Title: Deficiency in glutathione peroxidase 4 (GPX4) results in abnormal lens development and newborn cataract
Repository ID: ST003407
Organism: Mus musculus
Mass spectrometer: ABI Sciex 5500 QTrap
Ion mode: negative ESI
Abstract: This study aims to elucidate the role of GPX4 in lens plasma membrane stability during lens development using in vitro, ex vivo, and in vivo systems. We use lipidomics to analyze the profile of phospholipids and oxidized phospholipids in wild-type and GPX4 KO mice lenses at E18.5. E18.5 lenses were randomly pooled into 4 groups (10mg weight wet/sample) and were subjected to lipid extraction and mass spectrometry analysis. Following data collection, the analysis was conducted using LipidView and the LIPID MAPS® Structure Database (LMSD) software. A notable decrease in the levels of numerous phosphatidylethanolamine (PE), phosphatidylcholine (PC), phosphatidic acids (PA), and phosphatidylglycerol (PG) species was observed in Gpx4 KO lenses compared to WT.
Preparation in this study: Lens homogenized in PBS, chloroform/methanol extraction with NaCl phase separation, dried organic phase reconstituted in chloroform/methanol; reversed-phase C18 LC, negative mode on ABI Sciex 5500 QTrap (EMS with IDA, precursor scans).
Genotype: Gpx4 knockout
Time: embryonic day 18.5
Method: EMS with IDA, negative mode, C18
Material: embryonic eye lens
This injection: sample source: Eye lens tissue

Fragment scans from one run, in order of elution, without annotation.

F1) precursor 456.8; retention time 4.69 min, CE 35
strong (>30%): 416.4 436.4 396.5 356.4 376.4 332.4 312.3 300.5 328.5
medium (5-30%): 438.5 352.5 368.5 310.3 306.2

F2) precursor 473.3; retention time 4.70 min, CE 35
strong (>30%): 472.7

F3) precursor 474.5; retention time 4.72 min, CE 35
strong (>30%): 457.7
medium (5-30%): 458.5 434.2

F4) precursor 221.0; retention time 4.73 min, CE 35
strong (>30%): 156.3 154.3 200.5 176.4 192.3 136.3 180.4 174.2
medium (5-30%): 155.2 138.2 160.3 116.3 152.2 172.3

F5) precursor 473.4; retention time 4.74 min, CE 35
strong (>30%): 472.7

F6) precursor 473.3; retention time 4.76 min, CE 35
strong (>30%): 472.7
weak (<5%): 473.7

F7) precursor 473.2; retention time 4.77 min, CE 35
strong (>30%): 456.6 204.5 457.7

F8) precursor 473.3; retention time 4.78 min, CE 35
strong (>30%): 456.8 457.7

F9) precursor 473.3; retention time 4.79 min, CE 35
strong (>30%): 412.3

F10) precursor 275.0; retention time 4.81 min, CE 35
strong (>30%): 254.4 232.4 234.5 214.3
medium (5-30%): 170.3 166.4 140.3 160.4 229.9 194.2 230.6 120.2 256.3 146.3

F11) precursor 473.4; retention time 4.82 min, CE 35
strong (>30%): 472.7

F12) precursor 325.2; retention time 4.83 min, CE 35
strong (>30%): 304.4
medium (5-30%): 284.5 306.3 170.3 264.3 210.3 220.2 176.4 200.4 260.4 218.4 256.2 128.5 296.3

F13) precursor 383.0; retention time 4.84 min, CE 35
strong (>30%): 322.5 342.4 362.5 302.5 266.1 298.3
medium (5-30%): 270.0 303.0 364.4 318.3 202.1 258.3 256.5 278.4

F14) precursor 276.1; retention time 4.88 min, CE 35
strong (>30%): 171.3 215.5 187.4 229.4 255.1
medium (5-30%): 127.3 188.0 247.4 231.3 235.5 257.3 120.3 163.3 232.3

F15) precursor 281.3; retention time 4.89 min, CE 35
strong (>30%): 260.4 216.3 240.3 196.2 176.2
medium (5-30%): 234.4 232.4 157.3 168.4 220.5 281.6 151.7 164.4 172.2

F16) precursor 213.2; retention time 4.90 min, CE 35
strong (>30%): 197.4 192.3 213.4 168.2
medium (5-30%): 144.2 172.4 176.4 164.3 168.9 193.3 148.0 138.3 194.6 124.4

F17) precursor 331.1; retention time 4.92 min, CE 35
strong (>30%): 310.5 216.3 290.3 234.4 312.5
medium (5-30%): 270.5 226.3 206.5 246.3 302.3 222.2 250.6 266.2 210.4

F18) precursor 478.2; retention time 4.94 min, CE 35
strong (>30%): 280.6
medium (5-30%): 372.7
weak (<5%): 281.6 213.2 200.5 371.6 284.3 325.3

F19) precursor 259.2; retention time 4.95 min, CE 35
strong (>30%): 154.3 174.4 238.3 218.5 194.4
medium (5-30%): 212.2 192.3 190.4 152.3 146.3 118.2 240.1 199.6 170.4

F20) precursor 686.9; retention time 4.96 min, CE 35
strong (>30%): 686.7 606.5 666.7
medium (5-30%): 626.5 402.6 500.4 300.2 438.4 414.3 314.3 522.4 482.5 382.4 448.4

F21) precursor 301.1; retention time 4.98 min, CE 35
strong (>30%): 240.4 280.4 260.4 232.3 196.3 216.3 176.4
medium (5-30%): 198.3 156.4 236.3 256.6 192.3 254.6 220.2

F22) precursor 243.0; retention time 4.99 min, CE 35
strong (>30%): 222.4 130.3 181.3
medium (5-30%): 152.3 202.3 128.4 166.1 199.4 198.3 194.1 178.6 197.3 202.8 213.6

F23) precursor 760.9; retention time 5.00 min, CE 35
strong (>30%): 760.7 408.3 516.4 660.7 470.3 390.5 700.6 536.5 436.6
medium (5-30%): 680.5 397.0 302.5 382.2 416.5

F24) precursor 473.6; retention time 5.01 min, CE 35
strong (>30%): 473.7 171.4
medium (5-30%): 266.5 172.5 299.6 298.7
weak (<5%): 329.3 453.4

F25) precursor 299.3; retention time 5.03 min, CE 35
strong (>30%): 299.5 196.3
medium (5-30%): 238.5 278.3 154.3 154.9
weak (<5%): 236.9

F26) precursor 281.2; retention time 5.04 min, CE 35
strong (>30%): 260.4 220.5 240.4 176.3 164.5 216.3
medium (5-30%): 196.5 234.4 154.2 132.3 232.2 281.5 128.9 177.8

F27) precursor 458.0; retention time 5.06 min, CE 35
strong (>30%): 210.6 171.4 377.4 437.5 333.4 284.2 357.5 397.4 417.4 299.6 413.6 280.7 313.4 220.5

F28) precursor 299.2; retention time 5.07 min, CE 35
strong (>30%): 154.3 299.5
medium (5-30%): 196.4 155.2
weak (<5%): 278.3

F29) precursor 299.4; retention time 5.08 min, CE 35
strong (>30%): 299.6 154.2
medium (5-30%): 196.3 238.2 197.0 239.2

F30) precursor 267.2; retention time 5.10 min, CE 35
strong (>30%): 246.3 182.4 226.4 178.3 162.2 206.6 248.7
medium (5-30%): 170.3 267.5 154.5 216.0 206.2 128.3 187.0

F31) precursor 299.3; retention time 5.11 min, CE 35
strong (>30%): 196.4 238.4 154.3

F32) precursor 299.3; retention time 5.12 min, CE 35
strong (>30%): 154.2
medium (5-30%): 196.3 146.6 238.5 136.3
weak (<5%): 137.1

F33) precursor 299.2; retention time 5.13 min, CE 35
strong (>30%): 154.3
medium (5-30%): 196.7 155.0 196.2 278.2
weak (<5%): 296.9

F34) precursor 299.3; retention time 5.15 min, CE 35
strong (>30%): 299.4 196.3 238.5
medium (5-30%): 154.4 258.2

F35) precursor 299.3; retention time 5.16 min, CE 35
strong (>30%): 299.4 154.4
medium (5-30%): 196.3
weak (<5%): 136.1

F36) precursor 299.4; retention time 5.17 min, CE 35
strong (>30%): 299.3
medium (5-30%): 154.4 299.7 297.5

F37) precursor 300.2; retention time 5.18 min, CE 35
strong (>30%): 239.3 155.0 196.2
medium (5-30%): 154.1 232.2

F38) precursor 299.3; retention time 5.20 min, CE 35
strong (>30%): 196.2 238.3
medium (5-30%): 154.8

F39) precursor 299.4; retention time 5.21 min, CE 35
strong (>30%): 196.3
medium (5-30%): 197.0 239.1
weak (<5%): 154.9 153.9

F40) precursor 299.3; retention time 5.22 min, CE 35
strong (>30%): 154.3 196.3
medium (5-30%): 136.2 238.0

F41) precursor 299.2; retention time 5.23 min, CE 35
strong (>30%): 196.7 238.4
medium (5-30%): 154.4 153.9
weak (<5%): 255.0

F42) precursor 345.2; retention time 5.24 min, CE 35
strong (>30%): 298.5
medium (5-30%): 238.5

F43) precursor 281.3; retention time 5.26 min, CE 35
strong (>30%): 260.4 240.5 220.4 176.4 196.8 232.3
medium (5-30%): 200.3 196.2 144.6 281.5 172.1 217.3 166.8 220.1

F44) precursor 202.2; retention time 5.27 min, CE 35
strong (>30%): 158.7 157.1 156.3 161.3 174.6 181.4 139.1 160.6 173.3
medium (5-30%): 121.1 143.1 180.9

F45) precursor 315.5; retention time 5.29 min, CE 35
strong (>30%): 315.5 268.7
medium (5-30%): 170.3 250.4 160.4 297.3 255.5 295.4 142.4 270.5 269.3 208.5 211.4 223.0

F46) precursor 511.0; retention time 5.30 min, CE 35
strong (>30%): 450.5 490.4 390.4 346.5 326.5 382.0 402.2 306.3 386.4 374.6 430.5 366.4
medium (5-30%): 344.4 322.6

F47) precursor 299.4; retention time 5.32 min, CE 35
strong (>30%): 238.4 196.4 299.5 154.3
medium (5-30%): 252.5 278.3 194.5 243.1 212.0
weak (<5%): 199.2 250.2 258.2 214.2 195.2

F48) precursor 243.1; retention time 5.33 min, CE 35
strong (>30%): 222.2 178.6 202.1 128.3 116.3
medium (5-30%): 186.5 224.3 130.7 181.7 180.4 194.3 214.3 194.9 170.4

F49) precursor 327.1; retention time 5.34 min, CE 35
strong (>30%): 306.5 242.4 266.3
medium (5-30%): 286.3 156.4 264.7 194.4 278.4 176.6 298.5 153.2 246.2 222.3 182.3

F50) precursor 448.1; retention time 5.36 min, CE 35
strong (>30%): 343.4 427.4 273.8 387.5 190.4 323.4 407.3 303.4 347.5 304.5 305.4 309.7 401.4 170.4

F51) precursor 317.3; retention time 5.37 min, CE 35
strong (>30%): 276.4 256.5 212.4 122.5 192.4 172.7 228.5 252.5 232.2 248.5 214.1 296.3 298.2 317.4

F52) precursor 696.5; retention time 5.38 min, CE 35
strong (>30%): 696.7 596.5 636.6 447.4 616.6 336.4 458.2 534.5 556.5 552.5 614.7
medium (5-30%): 414.7 676.6 494.4

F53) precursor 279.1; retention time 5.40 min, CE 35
strong (>30%): 232.3 258.4 238.3
medium (5-30%): 218.4 210.4 214.4 194.4 250.4 176.5 230.3 168.4 164.0 130.3 104.4

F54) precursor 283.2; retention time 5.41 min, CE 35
strong (>30%): 242.4 262.5 214.4 198.3 222.4 216.3 264.4 158.3
medium (5-30%): 254.3 152.3 154.5 192.5 283.5 116.3

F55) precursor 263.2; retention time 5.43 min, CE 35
strong (>30%): 242.4 222.3
medium (5-30%): 178.3 158.3 194.4 174.8 182.3 198.5 138.2 214.7 180.5 216.5
weak (<5%): 190.3 234.2

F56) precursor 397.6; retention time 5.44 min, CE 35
strong (>30%): 397.4
medium (5-30%): 377.5 357.5 313.4 337.4 224.4 350.7 189.0 329.5 317.6 310.7 300.7 349.5 353.6

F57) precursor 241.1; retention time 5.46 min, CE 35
strong (>30%): 220.4 196.6 132.4
medium (5-30%): 154.2 116.4 152.4 176.4 178.6 156.2 198.1 200.2 241.2 150.1 133.0

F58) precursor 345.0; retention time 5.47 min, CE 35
strong (>30%): 298.5 238.5 304.4 324.5
medium (5-30%): 196.4 171.5 302.5 240.5 260.1 284.4
weak (<5%): 264.4 280.4 299.8 256.3

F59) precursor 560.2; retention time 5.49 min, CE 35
strong (>30%): 300.6 282.5 262.3 350.3 435.4 375.4 459.5 353.4 539.6 362.6 242.4 254.4 306.5 395.4

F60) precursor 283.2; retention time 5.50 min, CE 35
strong (>30%): 242.4 222.2 262.4 178.5 198.3 216.4 264.3 194.4 218.5 236.3 214.5 254.3 158.4
medium (5-30%): 263.0
